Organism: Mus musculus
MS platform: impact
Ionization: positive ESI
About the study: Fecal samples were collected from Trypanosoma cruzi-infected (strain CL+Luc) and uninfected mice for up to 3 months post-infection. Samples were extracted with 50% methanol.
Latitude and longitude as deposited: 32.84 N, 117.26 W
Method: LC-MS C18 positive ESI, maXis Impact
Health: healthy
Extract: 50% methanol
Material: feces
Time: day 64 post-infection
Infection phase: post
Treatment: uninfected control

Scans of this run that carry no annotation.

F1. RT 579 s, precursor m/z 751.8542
#mass/charge	relative abundance
87.049	47
99.084	40
115.080	40
117.096	100
133.090	52
157.127	39
175.136	50
177.116	36
233.178	40
505.327	40
673.786	39
697.458	34
698.115	34
722.145	35
722.480	33
736.818	76
737.161	59
737.494	58

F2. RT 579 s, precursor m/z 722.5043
#mass/charge	relative abundance
87.048	54
89.064	53
99.085	61
115.080	53
117.095	91
133.090	100
157.127	46
175.136	77
449.274	40
461.293	38
535.344	34
667.430	34
668.105	42
668.446	52
681.436	34
707.471	35
719.460	84
720.457	44

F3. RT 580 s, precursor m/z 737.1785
#mass/charge	relative abundance
87.049	39
99.083	60
115.081	33
117.095	100
133.090	61
157.126	56
175.136	62
177.116	40
233.179	32
393.212	37
447.283	34
463.290	34
505.332	45
563.370	34
683.112	40
722.141	43
722.486	68
735.504	82

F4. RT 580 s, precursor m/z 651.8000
#mass/charge	relative abundance
115.079	43
117.095	88
157.126	43
175.136	66
305.161	42
363.199	43
389.252	100
396.244	57
425.264	61
447.294	88
454.285	72
505.335	58
512.328	46
563.378	47
648.756	60
649.094	82
649.430	54
650.175	55

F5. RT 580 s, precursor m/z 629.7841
#mass/charge	relative abundance
87.049	17
99.084	15
108.090	17
115.080	13
117.095	36
133.090	15
157.126	28
175.137	25
233.177	14
377.219	20
389.254	18
435.259	13
447.296	18
493.298	12
505.335	13
621.421	14
627.908	66
628.160	100

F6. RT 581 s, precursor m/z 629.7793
#mass/charge	relative abundance
87.049	34
89.064	23
99.085	30
115.079	25
117.095	61
133.090	29
157.126	27
175.136	34
233.175	23
389.254	26
447.294	33
493.299	23
505.336	30
551.345	22
563.380	23
609.383	22
627.909	82
628.159	100

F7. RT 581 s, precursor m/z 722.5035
#mass/charge	relative abundance
87.049	65
89.064	37
99.085	46
115.080	96
117.096	100
133.089	90
157.125	54
175.137	88
177.117	39
233.176	37
447.288	40
505.325	35
593.386	34
668.107	47
668.442	39
668.770	45
707.471	58
707.801	39

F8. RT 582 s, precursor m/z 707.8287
#mass/charge	relative abundance
87.049	32
89.064	42
99.085	45
115.080	39
117.095	100
133.090	66
175.136	43
177.117	31
233.180	36
363.203	31
377.215	37
405.247	32
419.264	31
447.291	34
653.421	36
704.794	38
705.112	35
705.454	34

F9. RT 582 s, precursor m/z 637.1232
#mass/charge	relative abundance
117.095	75
133.090	45
175.137	77
319.176	41
377.219	42
389.254	84
403.249	44
432.272	47
435.257	38
447.295	100
461.291	47
490.314	47
505.336	57
621.422	38
634.088	49
634.416	63
634.750	42
635.412	38

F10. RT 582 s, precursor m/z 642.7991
#mass/charge	relative abundance
99.084	13
108.091	14
115.079	16
117.095	38
157.126	14
175.136	19
389.253	26
447.293	44
461.294	19
505.337	24
563.378	27
621.416	22
639.086	33
639.422	100
639.759	79
640.088	21
640.447	38
640.951	34

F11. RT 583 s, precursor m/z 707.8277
#mass/charge	relative abundance
87.048	42
89.064	41
99.084	33
115.079	53
117.096	100
133.091	60
157.127	47
175.136	58
177.115	36
233.177	30
419.261	29
454.288	36
477.305	32
579.368	25
593.390	34
611.362	26
637.413	31
653.415	27

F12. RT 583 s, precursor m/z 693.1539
#mass/charge	relative abundance
99.085	40
115.080	51
117.095	100
133.090	93
157.127	72
175.135	83
177.115	40
233.177	39
405.245	38
419.266	45
447.291	41
449.274	52
507.317	42
623.399	47
690.111	52
690.456	93
690.972	51
691.471	78

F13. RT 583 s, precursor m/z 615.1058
#mass/charge	relative abundance
87.049	60
99.084	59
108.091	72
115.079	42
117.094	100
133.091	39
157.126	74
175.136	93
233.177	45
331.212	39
333.192	33
389.253	68
391.233	86
447.296	64
449.275	60
505.336	57
507.312	32
563.375	38

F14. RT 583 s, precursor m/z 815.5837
#mass/charge	relative abundance
99.085	40
115.080	31
117.095	100
157.106	31
157.125	58
175.136	82
186.129	39
233.178	45
244.170	30
389.252	55
447.293	85
505.337	89
563.378	79
621.422	64
622.420	29
679.461	63
737.504	58
795.541	34

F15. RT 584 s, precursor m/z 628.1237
#mass/charge	relative abundance
108.090	34
115.079	38
117.094	76
157.128	41
175.137	54
389.252	79
391.234	36
439.279	41
447.293	89
493.297	32
505.334	64
563.375	55
621.418	46
623.398	39
624.405	45
624.747	100
625.084	92
625.419	55

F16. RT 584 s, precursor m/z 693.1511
#mass/charge	relative abundance
87.048	40
89.065	37
99.084	49
108.090	42
115.080	55
117.095	100
133.090	61
157.126	48
175.136	75
233.178	40
389.253	47
405.247	42
410.258	40
446.288	37
477.304	50
593.387	38
690.471	42
691.481	63

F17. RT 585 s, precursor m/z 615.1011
#mass/charge	relative abundance
87.049	49
99.084	35
108.090	45
115.080	35
117.095	100
157.126	57
175.135	93
233.178	49
333.191	37
389.252	73
391.233	62
446.287	37
447.297	91
449.277	53
505.336	85
507.314	52
563.377	66
565.355	41

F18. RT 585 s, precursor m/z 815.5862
#mass/charge	relative abundance
99.084	36
117.095	82
157.107	49
175.137	73
186.128	58
233.177	43
389.254	62
447.295	97
505.336	100
563.377	67
621.421	64
679.462	74
737.500	56
795.537	49

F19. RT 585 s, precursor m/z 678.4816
#mass/charge	relative abundance
87.049	22
89.064	19
108.090	16
115.080	18
117.095	56
133.091	25
157.126	23
175.137	34
233.180	17
391.233	15
507.317	16
675.438	95
675.690	100
675.773	21
675.941	72
676.106	16
676.192	58
676.441	29

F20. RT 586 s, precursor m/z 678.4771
#mass/charge	relative abundance
87.048	36
89.065	25
99.085	30
115.079	37
117.095	65
133.090	35
157.125	43
175.136	52
177.118	22
233.178	27
391.234	25
405.250	27
449.276	23
675.440	88
675.689	100
675.942	96
676.194	62
676.446	29

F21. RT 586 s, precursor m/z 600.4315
#mass/charge	relative abundance
87.049	48
99.084	55
108.091	63
115.080	58
117.095	85
137.111	31
157.126	62
175.136	77
233.178	46
313.201	29
347.207	35
389.252	69
405.245	58
447.295	100
463.287	42
505.339	77
521.326	30
563.382	43

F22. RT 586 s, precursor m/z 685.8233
#mass/charge	relative abundance
115.080	38
117.095	100
133.089	63
175.137	73
177.117	39
389.250	54
447.288	81
476.298	38
505.324	42
563.367	42
629.424	68
629.757	54
663.447	41
663.782	47
682.778	77
683.114	95
683.451	83
683.781	53

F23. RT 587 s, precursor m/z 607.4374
#mass/charge	relative abundance
99.084	44
117.095	97
175.137	47
313.201	51
388.246	41
389.253	100
405.249	50
409.269	67
417.267	49
438.290	47
446.287	56
447.295	94
463.293	43
475.309	54
505.337	65
563.377	40
605.396	48
605.895	55

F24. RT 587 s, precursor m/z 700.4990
#mass/charge	relative abundance
117.095	72
175.137	51
389.252	45
393.212	41
411.251	47
440.269	45
447.294	61
469.294	53
505.334	49
563.375	43
621.421	34
678.119	100
678.456	83
678.790	74
679.124	41
679.456	40
697.451	53
698.459	39

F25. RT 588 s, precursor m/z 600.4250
#mass/charge	relative abundance
87.049	53
99.085	46
108.090	49
115.079	27
117.094	75
157.125	46
175.136	52
233.178	38
313.200	30
347.210	39
389.253	80
405.249	54
419.266	25
447.297	100
463.288	30
505.338	67
521.334	29
563.380	49

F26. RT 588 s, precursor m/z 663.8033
#mass/charge	relative abundance
87.049	27
99.085	37
108.090	39
117.095	100
133.090	34
137.111	24
157.126	40
175.136	54
233.178	45
389.254	24
405.250	26
419.264	26
447.295	36
477.303	29
505.340	28
535.347	25
660.761	24
661.438	27

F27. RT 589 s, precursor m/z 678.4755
#mass/charge	relative abundance
89.064	34
99.085	59
115.080	42
117.095	100
133.090	49
157.126	36
175.137	72
233.179	37
389.254	80
396.244	41
425.265	35
447.295	92
505.337	78
541.348	40
563.378	40
621.423	53
675.692	43
675.944	36

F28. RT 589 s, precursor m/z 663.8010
#mass/charge	relative abundance
87.049	42
99.085	36
108.090	40
115.079	34
117.096	100
133.090	42
157.126	42
175.137	55
233.178	34
389.251	49
421.242	32
447.295	53
505.336	35
537.325	36
563.379	38
595.365	32
621.423	38
653.412	35

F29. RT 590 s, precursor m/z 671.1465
#mass/charge	relative abundance
117.095	100
133.090	54
175.137	73
363.200	53
389.253	70
396.245	46
409.272	53
425.267	48
447.296	90
483.308	56
512.325	52
563.377	46
648.768	47
649.104	45
668.106	63
668.441	51
668.775	53
669.109	44

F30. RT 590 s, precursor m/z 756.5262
#mass/charge	relative abundance
89.064	37
99.084	63
115.080	41
117.095	100
133.090	51
144.081	34
157.126	42
175.138	58
233.180	34
438.290	33
447.288	43
678.121	37
678.446	36
702.136	36
702.462	46
741.495	63
741.828	43
753.491	49

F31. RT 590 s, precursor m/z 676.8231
#mass/charge	relative abundance
87.048	14
99.085	15
108.091	12
115.079	15
117.095	26
175.136	20
389.253	25
447.292	27
483.305	12
505.336	21
563.380	23
621.422	15
653.412	12
673.113	48
673.446	100
673.780	83
674.116	30
674.451	14

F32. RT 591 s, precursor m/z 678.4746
#mass/charge	relative abundance
87.049	32
89.064	37
99.085	41
115.079	35
117.095	100
133.091	34
175.137	53
389.254	68
396.246	39
425.264	48
447.293	92
454.284	42
505.334	74
541.348	42
563.379	71
621.420	59
653.408	40
663.444	36

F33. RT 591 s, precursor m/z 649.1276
#mass/charge	relative abundance
87.049	67
99.085	62
108.091	66
115.079	65
117.095	100
157.127	63
175.137	75
233.178	57
313.201	41
389.252	52
419.263	45
435.260	50
447.292	66
493.300	55
505.337	51
563.381	53
609.384	48
621.419	44

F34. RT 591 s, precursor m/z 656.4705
#mass/charge	relative abundance
117.095	59
133.090	37
175.136	55
377.217	37
389.254	52
403.252	53
432.272	43
447.295	55
461.292	42
490.313	49
505.336	41
653.427	100
653.678	77
653.762	57
653.927	45
654.101	43
654.178	41
654.432	60

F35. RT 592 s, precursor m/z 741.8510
#mass/charge	relative abundance
87.049	83
89.064	81
99.086	79
115.079	84
117.095	83
133.089	95
157.126	78
175.136	100
177.118	93
233.178	66
593.393	65
663.781	70
687.459	75
687.793	77
695.456	64
726.821	67
727.151	81
739.482	80

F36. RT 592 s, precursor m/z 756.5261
#mass/charge	relative abundance
99.085	63
115.079	45
117.095	100
157.126	42
175.136	64
389.256	38
409.270	37
447.293	36
505.334	48
665.449	41
679.466	35
702.125	34
726.819	38
727.154	55
727.483	51
741.490	49
741.832	58
753.508	35

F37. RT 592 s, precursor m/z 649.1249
#mass/charge	relative abundance
87.049	49
108.091	45
115.080	37
117.095	100
157.126	42
175.137	63
233.177	42
377.217	42
389.253	68
391.232	35
410.261	37
435.259	40
447.294	72
449.273	33
493.301	37
505.336	64
563.378	49
621.419	50

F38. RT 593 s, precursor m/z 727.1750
#mass/charge	relative abundance
87.048	63
99.086	91
108.091	48
115.080	83
117.096	89
133.091	84
175.137	100
177.117	59
419.261	60
449.274	55
512.328	65
672.776	57
673.111	51
678.453	47
681.446	48
723.482	77
724.477	52
725.467	60

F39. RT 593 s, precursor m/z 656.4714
#mass/charge	relative abundance
117.095	72
133.090	48
175.135	52
380.250	49
389.254	95
403.251	70
409.268	58
432.273	64
435.258	43
447.294	100
461.293	68
490.313	62
505.339	56
519.331	50
653.427	84
653.677	44
653.926	60
654.432	55

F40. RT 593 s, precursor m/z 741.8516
#mass/charge	relative abundance
99.085	41
115.080	57
117.095	95
133.089	75
157.127	71
175.136	100
177.116	40
433.276	35
447.291	70
505.328	51
563.379	39
687.459	39
687.792	35
713.434	35
726.819	71
727.154	62
727.479	35
739.495	37

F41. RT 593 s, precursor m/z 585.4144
#mass/charge	relative abundance
115.079	56
117.096	77
175.135	65
389.252	100
433.287	88
447.297	78
505.336	64
563.380	43

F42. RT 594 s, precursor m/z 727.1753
#mass/charge	relative abundance
87.048	41
89.065	37
99.085	45
115.079	43
117.095	100
133.089	52
157.127	42
175.137	46
233.176	29
447.293	29
461.289	31
483.307	29
505.324	34
563.374	31
673.113	33
709.471	29
712.482	36
723.482	29

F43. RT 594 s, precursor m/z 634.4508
#mass/charge	relative abundance
99.085	27
108.090	31
115.080	21
117.095	51
137.110	21
157.125	30
175.137	41
389.253	35
447.294	38
505.336	40
507.314	21
563.375	25
621.423	27
631.412	68
631.664	100
631.914	82
632.164	49
632.413	28

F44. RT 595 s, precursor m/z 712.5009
#mass/charge	relative abundance
87.049	66
99.086	53
115.080	54
117.096	82
133.090	85
157.127	74
175.136	100
177.115	63
233.178	62
388.247	48
432.272	45
439.281	51
449.275	55
453.294	46
477.307	51
709.467	94
710.140	48
710.480	49

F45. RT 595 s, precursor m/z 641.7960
#mass/charge	relative abundance
117.095	89
157.126	48
175.137	57
186.128	43
380.250	54
381.238	53
389.254	100
409.269	51
410.262	54
438.289	45
439.281	69
447.294	99
449.273	43
468.303	71
497.320	44
505.336	68
563.377	40
639.423	38

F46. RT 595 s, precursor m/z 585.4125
#mass/charge	relative abundance
117.096	68
175.136	100
331.210	68
375.233	82
389.252	96
429.285	45
447.297	73
460.309	53
491.326	44
505.330	90
563.375	55
582.380	48
582.898	46
583.391	57
583.887	72

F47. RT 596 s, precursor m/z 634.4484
#mass/charge	relative abundance
87.049	37
108.090	48
115.080	41
117.096	89
157.126	44
175.136	56
233.177	36
313.201	39
389.254	60
391.232	41
447.294	71
505.333	72
563.377	57
621.416	44
631.411	66
631.663	100
631.916	63
632.164	49

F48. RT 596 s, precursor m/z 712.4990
#mass/charge	relative abundance
87.050	62
99.085	67
115.079	45
117.094	100
133.090	60
157.125	54
175.136	69
177.119	37
233.178	42
389.249	42
417.265	40
447.292	58
490.311	47
621.420	39
623.401	37
695.456	45
697.467	43
709.466	75

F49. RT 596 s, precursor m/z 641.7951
#mass/charge	relative abundance
117.095	95
175.136	56
313.201	42
333.193	47
380.248	51
381.239	67
389.252	100
391.232	50
409.271	64
410.260	66
438.285	55
439.280	73
447.294	97
468.303	75
468.804	43
497.325	56
505.334	66
621.415	43

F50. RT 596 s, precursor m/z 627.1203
#mass/charge	relative abundance
117.095	73
175.137	64
347.206	41
359.226	41
388.243	46
389.251	72
405.247	54
409.270	52
417.266	82
417.769	44
438.287	48
446.288	73
447.293	100
463.289	43
475.309	53
504.327	48
505.337	57
624.746	39

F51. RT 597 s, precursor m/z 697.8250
#mass/charge	relative abundance
99.085	35
115.078	52
117.095	100
133.090	71
157.127	56
175.136	68
177.116	38
389.254	33
405.249	51
417.267	36
419.264	35
439.278	36
447.292	34
505.334	36
649.106	33
678.117	47
695.117	49
695.456	55

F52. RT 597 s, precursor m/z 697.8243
#mass/charge	relative abundance
87.048	46
89.065	43
99.085	65
108.091	35
115.080	52
117.096	100
133.089	46
157.127	50
175.137	67
361.220	33
389.254	37
405.249	33
419.262	34
446.285	34
447.295	45
535.348	34
651.433	34
695.457	50

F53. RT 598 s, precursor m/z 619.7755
#mass/charge	relative abundance
87.050	32
99.084	37
108.090	51
115.079	47
117.096	100
157.125	37
175.136	55
233.179	32
331.212	24
389.250	50
405.251	33
419.265	29
447.294	73
463.290	28
505.338	63
521.328	32
540.009	47
563.378	42

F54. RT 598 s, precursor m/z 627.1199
#mass/charge	relative abundance
117.095	77
175.136	49
313.202	36
347.206	34
359.226	34
380.248	43
388.245	45
389.252	83
405.249	49
409.270	48
417.265	54
438.288	36
446.287	60
447.294	100
463.289	39
475.308	60
504.330	47
505.337	52

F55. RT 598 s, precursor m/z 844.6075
#mass/charge	relative abundance
117.095	42
157.107	26
157.127	25
175.136	36
186.127	40
233.178	30
389.256	50
447.293	56
505.334	68
563.376	60
621.418	48
679.462	56
737.503	38
790.192	100
790.527	96
790.858	71
791.196	38
795.544	33

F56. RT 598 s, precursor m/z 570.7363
#mass/charge	relative abundance
117.095	88
157.125	41
233.178	40
283.287	43
284.293	51
311.311	61
312.321	43
331.212	44
389.255	86
447.296	80
505.330	70
563.382	100

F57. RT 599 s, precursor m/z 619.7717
#mass/charge	relative abundance
87.049	52
99.085	41
108.090	55
117.095	100
157.128	57
175.137	87
186.129	38
233.177	47
389.251	79
395.254	38
405.249	47
419.263	46
447.295	98
453.296	41
463.287	37
505.336	64
540.007	62
563.376	65

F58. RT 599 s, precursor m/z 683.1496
#mass/charge	relative abundance
87.049	46
99.084	44
108.089	42
115.080	46
117.095	100
133.091	56
157.125	47
175.137	62
233.180	33
405.247	32
424.277	34
447.293	45
453.291	31
505.333	35
679.452	81
679.700	59
679.947	42
680.454	47

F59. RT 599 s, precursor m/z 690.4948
#mass/charge	relative abundance
87.049	46
115.080	42
117.095	100
175.136	62
233.178	43
396.243	52
425.265	57
447.296	53
454.288	43
461.292	44
505.337	43
634.092	66
634.429	67
634.758	50
687.452	69
687.785	66
688.119	62
688.454	47

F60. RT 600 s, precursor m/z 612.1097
#mass/charge	relative abundance
117.096	79
175.137	53
361.224	54
366.234	54
380.249	55
389.254	91
395.255	78
419.263	64
424.275	80
438.290	60
447.296	92
453.294	86
477.303	51
482.313	59
505.337	52
609.401	100
609.653	82
609.900	68

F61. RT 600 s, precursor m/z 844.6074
#mass/charge	relative abundance
117.095	44
157.107	25
157.126	22
175.137	41
186.129	36
389.257	45
447.296	43
505.338	49
563.375	51
564.380	25
621.421	38
679.461	41
737.511	38
790.195	91
790.530	100
790.865	72
791.194	41
795.542	25

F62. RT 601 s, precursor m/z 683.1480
#mass/charge	relative abundance
87.050	45
99.085	42
108.091	40
115.079	46
117.095	100
133.090	44
157.127	59
175.137	79
233.176	41
313.201	30
389.252	39
446.289	32
447.293	63
461.296	37
505.333	53
563.379	38
621.421	33
679.459	57

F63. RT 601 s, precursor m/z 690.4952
#mass/charge	relative abundance
117.095	100
133.089	64
175.136	71
389.253	63
396.244	50
425.265	73
447.295	86
454.288	80
483.306	60
505.336	46
512.328	56
541.349	53
634.425	55
668.115	70
668.450	59
687.788	49
688.117	57
688.456	47

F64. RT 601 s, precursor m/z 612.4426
#mass/charge	relative abundance
117.094	91
175.136	72
361.225	59
366.234	57
380.250	69
389.254	92
395.254	85
409.272	59
419.262	84
424.274	100
438.289	57
447.295	94
453.297	85
482.319	64
511.336	61
609.400	63
609.654	65
609.905	68

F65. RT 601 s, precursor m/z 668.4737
#mass/charge	relative abundance
87.048	45
89.065	29
99.085	42
108.089	52
115.079	38
117.095	100
137.110	25
157.126	46
175.136	78
233.179	42
389.253	39
419.266	32
435.264	27
447.296	41
505.337	35
563.378	29
621.415	33
649.104	27

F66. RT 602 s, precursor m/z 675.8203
#mass/charge	relative abundance
117.095	100
133.090	67
157.127	48
175.136	55
389.252	70
403.252	46
432.273	92
433.281	49
438.294	51
447.294	85
461.294	77
490.321	61
505.336	56
519.335	62
672.779	84
673.112	69
673.447	77
673.780	53

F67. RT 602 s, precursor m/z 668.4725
#mass/charge	relative abundance
87.049	55
99.084	44
108.090	66
115.080	49
117.094	100
157.127	59
175.138	82
233.178	38
377.217	47
389.253	57
419.262	36
435.260	39
447.296	58
493.298	43
505.334	47
563.377	42
621.423	47
665.443	45

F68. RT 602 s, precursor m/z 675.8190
#mass/charge	relative abundance
89.064	47
117.095	100
175.136	71
374.231	49
377.217	47
380.246	45
389.251	71
403.252	78
432.274	67
435.258	48
438.293	54
447.296	80
461.293	75
490.319	62
505.335	57
519.333	66
672.778	57
673.111	51

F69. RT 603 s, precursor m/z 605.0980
#mass/charge	relative abundance
87.049	58
99.084	43
108.091	60
115.080	46
117.096	83
157.126	67
175.136	70
233.178	42
331.212	35
375.236	43
389.254	66
433.275	38
447.296	100
477.305	32
505.336	51
549.363	47
563.380	57
603.416	69

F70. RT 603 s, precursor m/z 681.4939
#mass/charge	relative abundance
99.086	14
108.090	15
117.095	28
157.125	14
175.138	22
389.253	21
447.297	23
461.293	15
505.336	31
563.377	22
621.421	16
677.784	57
678.118	100
678.453	88
678.789	31
679.118	16
679.190	18
679.454	28

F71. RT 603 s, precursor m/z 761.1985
#mass/charge	relative abundance
99.086	56
117.096	100
133.091	58
157.126	55
175.136	49
177.116	42
389.244	46
447.288	46
461.294	41
505.330	48
682.799	57
683.124	47
707.135	40
712.477	41
746.160	64
746.508	51
746.835	51
757.515	45

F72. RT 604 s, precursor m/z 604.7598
#mass/charge	relative abundance
87.048	66
99.084	76
108.090	54
115.080	74
117.095	71
175.138	51
313.200	49
375.241	54
389.254	100
409.269	45
433.280	59
447.294	88
460.300	47
491.319	60
505.342	76
549.365	53
563.378	58

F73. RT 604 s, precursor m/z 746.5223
#mass/charge	relative abundance
87.048	45
89.064	49
99.085	56
115.079	53
117.095	100
133.090	58
157.126	61
175.137	59
388.244	41
410.260	43
424.275	39
432.273	50
449.275	40
461.288	48
692.465	54
697.466	42
742.831	37
743.493	43

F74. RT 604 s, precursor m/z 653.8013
#mass/charge	relative abundance
87.048	55
99.085	69
108.090	86
115.080	80
117.095	81
137.110	57
157.126	69
175.137	100
186.129	44
233.178	55
389.253	54
391.235	56
405.247	42
447.296	87
449.274	50
505.336	56
563.378	50
621.419	54
